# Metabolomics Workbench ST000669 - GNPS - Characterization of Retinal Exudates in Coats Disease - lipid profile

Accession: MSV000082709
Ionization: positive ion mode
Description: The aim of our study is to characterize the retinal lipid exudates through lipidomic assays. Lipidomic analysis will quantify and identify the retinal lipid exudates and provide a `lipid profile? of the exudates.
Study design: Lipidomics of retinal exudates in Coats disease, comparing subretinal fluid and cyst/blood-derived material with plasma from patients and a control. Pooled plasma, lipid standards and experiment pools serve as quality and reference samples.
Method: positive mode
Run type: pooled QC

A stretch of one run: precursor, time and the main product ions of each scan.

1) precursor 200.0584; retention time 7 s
{"peaks": {"98.970": 100, "139.994": 17, "158.987": 12, "159.024": 9, "54.984": 7}}

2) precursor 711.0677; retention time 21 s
{"peaks": {"338.033": 100, "444.033": 78, "497.034": 76, "499.031": 75, "446.030": 54, "336.035": 52, "391.033": 52, "340.029": 38, "285.031": 32, "605.032": 30, "393.029": 28, "283.035": 22, "442.036": 20, "552.031": 20, "389.036": 18, "658.032": 15, "495.037": 14, "550.034": 13, "603.035": 12, "177.033": 11, "551.035": 8, "287.029": 8}}

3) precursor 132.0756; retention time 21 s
{"peaks": {"90.051": 100, "86.092": 82, "58.063": 10, "69.071": 9, "115.041": 8, "87.051": 8, "86.055": 8, "114.059": 7, "68.046": 5}}

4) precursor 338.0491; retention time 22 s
{"peaks": {"179.040": 100, "177.042": 94, "71.038": 19, "88.064": 15, "285.046": 14, "232.046": 7, "90.060": 5, "105.091": 5}}

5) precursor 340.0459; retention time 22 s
{"peaks": {"179.039": 100, "181.035": 30, "177.043": 28, "88.065": 12, "90.062": 9, "71.037": 9, "287.047": 8, "73.036": 8, "285.046": 7, "105.090": 5, "176.063": 5}}

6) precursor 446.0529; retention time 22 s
{"peaks": {"176.069": 100, "314.783": 95, "409.886": 90, "429.238": 89, "177.043": 68, "429.259": 64, "210.046": 59, "338.049": 56, "179.045": 55, "80.948": 53, "428.696": 53, "409.903": 41, "176.045": 34, "409.845": 31, "301.871": 27, "285.048": 26, "254.838": 25, "245.954": 24, "134.999": 24, "223.906": 23, "220.907": 23, "214.005": 22}}

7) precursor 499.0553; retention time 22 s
{"peaks": {"135.003": 100, "299.010": 78, "268.996": 59, "276.960": 42, "416.926": 38, "274.966": 33, "334.918": 27, "207.015": 26, "318.766": 23, "186.996": 23, "276.904": 21, "356.968": 21, "244.951": 17, "380.883": 17, "390.721": 16, "246.951": 15, "195.037": 14, "367.017": 14, "318.962": 14, "212.841": 13, "236.886": 13, "150.972": 12}}

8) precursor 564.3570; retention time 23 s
{"peaks": {"564.362": 100, "547.335": 27, "482.890": 10, "400.026": 10, "260.931": 8, "448.662": 8, "527.886": 7, "269.001": 6, "133.086": 6, "433.007": 5, "244.948": 5, "400.889": 5, "177.113": 5, "89.059": 5, "202.972": 5, "176.067": 4, "340.069": 4, "446.682": 4, "284.974": 3, "96.923": 3, "120.966": 3, "504.244": 3}}

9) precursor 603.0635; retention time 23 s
{"peaks": {"299.009": 100, "520.975": 63, "135.003": 47, "438.968": 44, "275.065": 40, "439.070": 31, "462.836": 28, "603.070": 25, "520.802": 23, "260.926": 21, "291.109": 19, "484.899": 19, "438.797": 18, "244.955": 17, "463.011": 15, "422.817": 14, "262.922": 13, "274.964": 12, "269.000": 11, "217.002": 11, "357.069": 11, "238.881": 10}}

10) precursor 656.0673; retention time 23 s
{"peaks": {"112.895": 100, "300.949": 90, "276.903": 89, "491.971": 86, "268.998": 77, "292.879": 72, "114.893": 61, "294.870": 60, "434.014": 59, "136.940": 56, "278.891": 55, "244.957": 49, "573.911": 49, "557.864": 46, "277.907": 46, "268.833": 44, "270.830": 39, "516.008": 37, "448.974": 35, "218.947": 33, "166.952": 32, "442.912": 30}}

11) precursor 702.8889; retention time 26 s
{"peaks": {"702.889": 100, "538.887": 63, "276.902": 49, "292.875": 41, "440.906": 37, "300.946": 35, "316.920": 31, "522.908": 29, "456.883": 26, "136.940": 25, "546.952": 21, "604.780": 19, "284.970": 18, "112.895": 18, "218.943": 18, "234.919": 17, "464.949": 16, "562.925": 15, "480.929": 14, "310.845": 14, "332.896": 14, "506.798": 11}}

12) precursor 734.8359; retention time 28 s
{"peaks": {"734.834": 100, "292.875": 69, "316.919": 55, "554.860": 47, "456.882": 33, "570.831": 31, "472.860": 30, "578.906": 28, "234.915": 28, "300.947": 26, "332.892": 24, "276.900": 22, "496.894": 22, "538.880": 21, "136.940": 21, "218.940": 20, "398.923": 19, "512.873": 19, "480.928": 17, "594.880": 15, "636.865": 13, "414.888": 11}}

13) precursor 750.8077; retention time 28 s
{"peaks": {"750.806": 100, "292.875": 90, "570.829": 66, "472.850": 52, "316.920": 41, "652.832": 40, "554.860": 36, "234.916": 28, "496.899": 25, "332.890": 20, "136.940": 19, "480.931": 17, "578.901": 17, "300.946": 16, "456.881": 16, "488.829": 16, "218.945": 15, "594.885": 13, "414.892": 12, "112.895": 12, "308.851": 12, "398.920": 10}}

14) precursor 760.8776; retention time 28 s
{"peaks": {"760.878": 100, "580.899": 56, "316.919": 30, "318.918": 30, "662.899": 29, "482.924": 28, "596.873": 24, "300.947": 23, "498.898": 21, "578.905": 19, "218.942": 16, "480.925": 16, "700.836": 16, "564.926": 14, "400.918": 13, "302.946": 12, "136.939": 12, "562.930": 11, "220.942": 9, "398.921": 9, "234.915": 8, "496.899": 8}}

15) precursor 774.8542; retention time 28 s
{"peaks": {"774.852": 100, "316.919": 77, "594.875": 67, "496.898": 66, "578.902": 47, "676.878": 35, "234.916": 25, "480.924": 25, "218.942": 25, "398.922": 24, "300.946": 22, "414.897": 22, "332.894": 20, "136.940": 16, "512.876": 15, "610.852": 12}}

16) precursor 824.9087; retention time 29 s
{"peaks": {"824.912": 100, "562.925": 44, "300.945": 34, "464.954": 30, "546.953": 29, "316.920": 27, "480.925": 25, "644.924": 25, "726.938": 20, "660.905": 19, "332.893": 15, "628.825": 14, "218.943": 13, "334.894": 13, "382.945": 12, "234.916": 10, "284.971": 10, "528.844": 9, "530.839": 9, "136.940": 9, "398.921": 9, "626.825": 8}}

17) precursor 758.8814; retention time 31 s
{"peaks": {"758.888": 100, "578.906": 69, "316.918": 51, "453.165": 42, "480.931": 34, "218.944": 26, "496.905": 26, "300.941": 25, "136.941": 23, "698.888": 22, "425.142": 21, "562.929": 19, "464.957": 18, "300.956": 16, "398.924": 15, "414.898": 14, "234.914": 14, "382.952": 12, "466.769": 12, "415.025": 11, "284.811": 11, "332.890": 10}}

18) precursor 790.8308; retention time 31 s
{"peaks": {"790.826": 100, "316.922": 61, "692.861": 56, "332.896": 39, "594.885": 39, "387.185": 35, "414.889": 34, "234.920": 30, "496.901": 29, "730.785": 28, "453.158": 26, "610.834": 24, "430.862": 24, "136.941": 23, "398.921": 22, "692.772": 20, "404.219": 18, "512.868": 16, "550.825": 15, "218.944": 15, "594.994": 13, "610.864": 13}}

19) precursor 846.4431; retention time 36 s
{"peaks": {"415.209": 100, "432.236": 39, "846.437": 15, "119.085": 14, "281.138": 9, "135.080": 4}}

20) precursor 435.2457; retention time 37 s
{"peaks": {"418.217": 100, "120.089": 30, "119.085": 29, "435.245": 21, "121.091": 12, "135.080": 11, "136.083": 11, "137.085": 6, "284.145": 5, "283.144": 5}}

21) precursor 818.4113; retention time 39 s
{"peaks": {"415.210": 100, "432.237": 51, "387.180": 27, "818.404": 23, "119.085": 15, "404.208": 14, "281.138": 6}}

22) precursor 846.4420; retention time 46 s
{"peaks": {"415.209": 100, "432.236": 33, "119.085": 12, "846.439": 12, "281.138": 7}}

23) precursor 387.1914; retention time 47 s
{"peaks": {"331.130": 100, "387.193": 91, "370.186": 61, "314.122": 43, "175.015": 42, "313.121": 14, "275.067": 11, "231.079": 7, "83.049": 5, "257.055": 4}}

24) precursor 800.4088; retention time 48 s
{"peaks": {"415.212": 100, "369.183": 42, "432.238": 38, "386.209": 22, "800.413": 21, "119.085": 13, "313.121": 9, "281.136": 7}}

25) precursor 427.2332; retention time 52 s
{"peaks": {"427.235": 100, "59.062": 42, "410.321": 5, "284.177": 2}}

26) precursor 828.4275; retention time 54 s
{"peaks": {"414.228": 100, "397.201": 95, "828.436": 29, "415.213": 29, "119.084": 23, "263.127": 18, "432.236": 14, "437.197": 6, "438.193": 5}}

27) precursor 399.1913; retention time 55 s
{"peaks": {"343.130": 100, "399.194": 68, "338.966": 32, "287.069": 19, "119.085": 15, "256.963": 12, "227.045": 10, "299.164": 7, "283.110": 6, "83.050": 4}}

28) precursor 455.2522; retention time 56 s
{"peaks": {"455.254": 100, "59.062": 39}}

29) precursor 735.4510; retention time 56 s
{"peaks": {"437.194": 100, "321.240": 16, "617.178": 14, "735.445": 14, "675.314": 7, "675.212": 5}}

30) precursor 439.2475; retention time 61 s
{"peaks": {"119.086": 100, "261.113": 52, "439.251": 48, "133.065": 17, "256.966": 14, "404.338": 12, "422.350": 12, "421.323": 11, "387.324": 9, "232.970": 8, "405.320": 8, "214.954": 8, "338.218": 8, "223.170": 7, "263.132": 6, "105.071": 6, "386.322": 5, "357.171": 5, "368.295": 5, "111.044": 5, "239.150": 5, "260.281": 4}}

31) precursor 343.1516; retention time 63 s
{"peaks": {"163.075": 100, "105.034": 19, "260.962": 7, "302.137": 5}}

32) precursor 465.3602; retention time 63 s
{"peaks": {"447.344": 100, "405.168": 98, "448.217": 66, "447.319": 66, "429.337": 62, "59.062": 47, "411.327": 42, "133.064": 40, "463.754": 38, "405.237": 28, "337.187": 26, "401.339": 21, "187.111": 19, "133.080": 16, "223.167": 16, "405.145": 14, "255.209": 11, "405.197": 11, "313.251": 9, "153.099": 9, "95.088": 7, "319.263": 6}}

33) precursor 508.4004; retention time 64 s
{"peaks": {"473.361": 100, "491.377": 54, "230.246": 53, "508.404": 40, "437.336": 39, "403.358": 29, "385.349": 20, "341.254": 17, "473.333": 16, "223.166": 15, "377.265": 13, "491.343": 12, "455.354": 12, "357.280": 10, "455.310": 9, "187.147": 8, "325.208": 8, "281.225": 8, "267.191": 7, "449.194": 6, "431.347": 6, "419.343": 6}}

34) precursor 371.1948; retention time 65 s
{"peaks": {"59.062": 100, "371.194": 47, "315.137": 12, "268.261": 7, "259.069": 6, "185.131": 5}}

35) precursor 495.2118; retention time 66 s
{"peaks": {"184.073": 100, "495.215": 93, "185.075": 30, "477.318": 16, "435.159": 7, "125.001": 6, "59.062": 4}}

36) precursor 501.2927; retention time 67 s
{"peaks": {"501.295": 100, "419.180": 25, "360.261": 10, "483.263": 10, "59.062": 9, "484.322": 8, "484.376": 6, "465.375": 6, "466.382": 5, "119.084": 3, "466.350": 3, "483.298": 2, "442.121": 2, "440.973": 2, "419.204": 2, "359.263": 2, "198.134": 2, "185.133": 2, "174.138": 2, "305.245": 2, "102.129": 2, "430.381": 2}}

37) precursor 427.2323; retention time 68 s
{"peaks": {"427.232": 100, "59.061": 34, "409.346": 6, "355.872": 4, "315.165": 2, "282.058": 2}}

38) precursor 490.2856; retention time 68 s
{"peaks": {"490.290": 100, "431.216": 39, "285.242": 12, "473.340": 10, "104.109": 5, "473.384": 3, "429.126": 3, "361.209": 3, "265.104": 2, "146.979": 2}}

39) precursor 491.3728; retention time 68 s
{"peaks": {"491.371": 100, "432.221": 16, "473.351": 11, "431.246": 5, "377.325": 4, "473.368": 3, "437.355": 3, "59.062": 2, "391.260": 1, "387.256": 1, "371.209": 1, "86.096": 1}}

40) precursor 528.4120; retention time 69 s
{"peaks": {"528.409": 100, "511.390": 41, "493.390": 26, "475.374": 14, "371.227": 11, "177.113": 7, "133.087": 7, "387.254": 7, "429.378": 6, "349.313": 5, "89.060": 4, "511.418": 4, "415.368": 4, "221.137": 3, "88.115": 3, "114.067": 3, "230.247": 3, "229.218": 3, "261.214": 2, "457.355": 2, "421.345": 2, "223.160": 2}}

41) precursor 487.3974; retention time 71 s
{"peaks": {"434.366": 100, "416.364": 89, "452.379": 82, "470.393": 50, "119.088": 25, "263.154": 25, "399.199": 25, "109.103": 16, "137.133": 11, "281.254": 10, "133.095": 7, "263.240": 5}}

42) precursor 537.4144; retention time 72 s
{"peaks": {"537.407": 100, "502.390": 47, "519.408": 43, "520.251": 22, "465.364": 18, "406.299": 16, "520.414": 16, "450.162": 15, "520.221": 13, "501.401": 12, "520.391": 11, "484.388": 8, "282.054": 8, "456.399": 8, "341.256": 8, "121.103": 8, "501.381": 7, "340.257": 7, "449.149": 7, "394.092": 7, "105.067": 6, "224.171": 6}}

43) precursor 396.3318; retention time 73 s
{"peaks": {"379.304": 100, "239.151": 57, "89.061": 17, "133.085": 17, "315.201": 11, "336.241": 9, "361.277": 7, "71.095": 5}}

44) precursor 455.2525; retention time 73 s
{"peaks": {"455.258": 100, "59.062": 96, "395.351": 8, "401.345": 8, "437.372": 5, "397.192": 5}}

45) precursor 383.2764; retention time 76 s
{"peaks": {"322.992": 100, "133.065": 88, "271.157": 78, "249.114": 50, "301.147": 46, "59.062": 42, "325.297": 34, "159.117": 27, "231.104": 26, "158.997": 24, "165.092": 16, "219.019": 12, "158.924": 11, "218.949": 10, "231.093": 8, "357.025": 8, "57.073": 8, "339.012": 8, "233.119": 6, "219.055": 6, "151.072": 5}}

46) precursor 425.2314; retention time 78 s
{"peaks": {"133.063": 100, "85.028": 42, "291.157": 40, "177.118": 18, "86.033": 17, "233.117": 14, "60.085": 12, "163.147": 11, "141.091": 11, "59.067": 10, "121.098": 10, "99.045": 9, "133.083": 8, "119.086": 5}}

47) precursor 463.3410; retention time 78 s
{"peaks": {"463.343": 100, "370.732": 15, "183.097": 8, "59.068": 6, "362.222": 5, "251.116": 4, "446.335": 4, "149.040": 3, "252.121": 3, "134.072": 3, "165.093": 3, "133.082": 2, "249.110": 2, "205.158": 2, "164.159": 2, "446.210": 1, "342.022": 1, "341.020": 1, "294.164": 1, "135.063": 1, "133.068": 1}}

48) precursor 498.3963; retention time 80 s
{"peaks": {"498.398": 100, "327.201": 41, "481.372": 24, "133.086": 14, "89.058": 8, "372.966": 6, "177.113": 6, "390.974": 4, "221.136": 3, "417.366": 2, "309.190": 2, "385.019": 2, "239.151": 2}}

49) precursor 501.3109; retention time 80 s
{"peaks": {"59.063": 100, "458.235": 17, "419.182": 9, "458.210": 8, "471.232": 8, "465.364": 6, "415.220": 5}}

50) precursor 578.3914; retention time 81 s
{"peaks": {"520.339": 100, "578.390": 12, "184.073": 12, "502.327": 6}}

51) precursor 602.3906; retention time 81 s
{"peaks": {"544.339": 100, "184.072": 12, "602.388": 10, "104.107": 5, "526.327": 4}}

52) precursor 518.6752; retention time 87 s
{"peaks": {"459.247": 100, "313.274": 37, "146.981": 26}}

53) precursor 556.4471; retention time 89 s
{"peaks": {"556.442": 100, "521.419": 48, "371.227": 37, "539.428": 20, "503.409": 15, "133.085": 9, "177.111": 6, "391.357": 5, "89.060": 4, "485.398": 4, "467.387": 3, "379.281": 3, "343.262": 2, "223.167": 2}}

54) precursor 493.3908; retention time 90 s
{"peaks": {"476.293": 100, "420.233": 94, "475.381": 88, "447.355": 81, "364.177": 61, "363.175": 57, "475.351": 35, "433.154": 33, "419.370": 26, "266.174": 21, "457.373": 21, "433.266": 20, "133.087": 18, "364.189": 18, "119.083": 14, "476.326": 14, "433.347": 13, "457.360": 11, "433.278": 7, "393.743": 6, "377.347": 6, "345.246": 6}}

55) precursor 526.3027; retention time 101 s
{"peaks": {"526.308": 100, "518.320": 36, "459.242": 15, "475.224": 11, "509.405": 9, "327.199": 8, "104.105": 7, "203.008": 6, "496.250": 4, "467.264": 4, "262.074": 4, "459.266": 3, "398.192": 3, "206.060": 3, "147.118": 2, "133.087": 2, "496.772": 2, "71.081": 2}}

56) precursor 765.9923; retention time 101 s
{"peaks": {"518.321": 100, "765.987": 26, "459.244": 25}}

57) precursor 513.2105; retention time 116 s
{"peaks": {"457.152": 100, "513.216": 35, "184.074": 4}}

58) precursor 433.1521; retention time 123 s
{"peaks": {"433.153": 100, "377.093": 40, "321.028": 22, "335.177": 20, "223.052": 16, "279.114": 13, "271.204": 12, "215.142": 8, "147.116": 5, "244.999": 4, "147.021": 4, "243.172": 3, "159.080": 3, "57.072": 2, "213.158": 2, "193.040": 2, "241.063": 2}}

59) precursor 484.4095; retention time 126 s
{"peaks": {"484.413": 100, "285.181": 35, "284.179": 24, "467.389": 18, "283.176": 13, "133.084": 10, "467.128": 7, "177.110": 6, "467.366": 6, "89.061": 5, "431.352": 5, "134.090": 5, "413.344": 5, "411.049": 4, "225.065": 4, "449.367": 3, "135.093": 3, "449.115": 3, "431.333": 3, "104.109": 2, "466.388": 2, "105.112": 2}}

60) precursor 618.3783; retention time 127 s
{"peaks": {"618.376": 100, "88.113": 34, "531.276": 2}}

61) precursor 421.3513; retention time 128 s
{"peaks": {"239.145": 100, "326.037": 100, "256.999": 93, "361.217": 90, "379.240": 67, "314.010": 47, "279.211": 40, "361.237": 30, "240.985": 25, "133.091": 24, "379.224": 21, "344.047": 20, "285.967": 18, "159.117": 13, "275.017": 9, "178.089": 7, "89.055": 5}}

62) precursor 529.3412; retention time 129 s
{"peaks": {"529.339": 100, "470.277": 17, "329.194": 12, "470.257": 7, "499.793": 6, "469.155": 5, "455.142": 5, "104.106": 5, "59.062": 4, "511.193": 3, "445.212": 3, "316.951": 3, "135.093": 2, "89.064": 1, "162.947": 1, "492.332": 1, "86.099": 1}}

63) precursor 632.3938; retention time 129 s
{"peaks": {"632.394": 100, "102.128": 35, "615.520": 6, "573.412": 5, "591.379": 3, "591.421": 3, "281.252": 2, "299.264": 2, "184.072": 2, "553.257": 2}}
